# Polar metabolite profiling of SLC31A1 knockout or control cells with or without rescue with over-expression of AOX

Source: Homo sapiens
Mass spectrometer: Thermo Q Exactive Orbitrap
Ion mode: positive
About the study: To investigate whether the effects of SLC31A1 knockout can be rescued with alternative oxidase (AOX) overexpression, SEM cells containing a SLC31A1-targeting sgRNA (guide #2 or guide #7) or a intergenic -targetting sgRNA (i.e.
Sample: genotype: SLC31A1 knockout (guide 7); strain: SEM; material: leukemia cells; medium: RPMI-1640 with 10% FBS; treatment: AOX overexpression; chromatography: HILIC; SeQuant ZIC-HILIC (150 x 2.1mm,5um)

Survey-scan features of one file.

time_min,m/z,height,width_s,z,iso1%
4.60,124.087,2.1e5,32,-,-
4.60,187.108,1.2e5,38,-,-
4.60,192.138,4.5e4,30,-,-
4.60,150.065,4.1e4,46,-,-
4.60,350.985,3.6e4,35,-,-
4.60,211.169,3.5e4,40,-,-
4.60,108.044,3.1e4,32,-,-
4.60,314.106,3.0e4,16,-,-
4.60,501.002,2.9e4,56,-,-
4.65,121.084,8.7e4,22,-,-
4.65,274.274,3.8e4,19,-,-
4.65,169.085,3.5e4,9,-,-
4.65,303.118,3.5e4,9,-,-
4.65,176.071,3.2e4,24,-,-
4.65,85.028,3.1e4,16,-,-
4.65,310.111,2.5e4,22,-,-
4.65,164.067,2.3e4,16,-,-
4.67,111.081,8.2e4,27,-,-
4.67,152.107,6.7e4,22,-,-
4.67,270.103,2.9e4,7,-,-
4.67,91.054,2.8e4,19,-,-
4.70,413.968,1.3e5,81,-,-
4.70,217.140,9.7e4,24,-,-
4.70,154.098,5.8e4,25,-,-
4.70,103.039,4.9e4,28,-,-
4.70,239.128,3.3e4,21,-,-
4.70,193.061,2.9e4,16,-,-
4.70,184.080,2.7e4,22,-,-
4.70,160.097,2.5e4,21,-,-
4.72,326.106,3.2e4,12,-,-
4.72,230.175,3.2e4,25,-,-
4.72,178.098,2.8e4,18,-,-
4.72,190.086,2.5e4,10,-,-
4.72,160.133,2.4e4,9,-,-
4.75,128.101,2.5e5,28,-,-
4.75,417.996,7.2e4,81,-,-
4.75,199.117,5.0e4,25,-,-
4.75,140.079,4.8e4,31,-,-
4.75,178.118,3.3e4,15,-,-
4.75,126.074,3.0e4,19,-,-
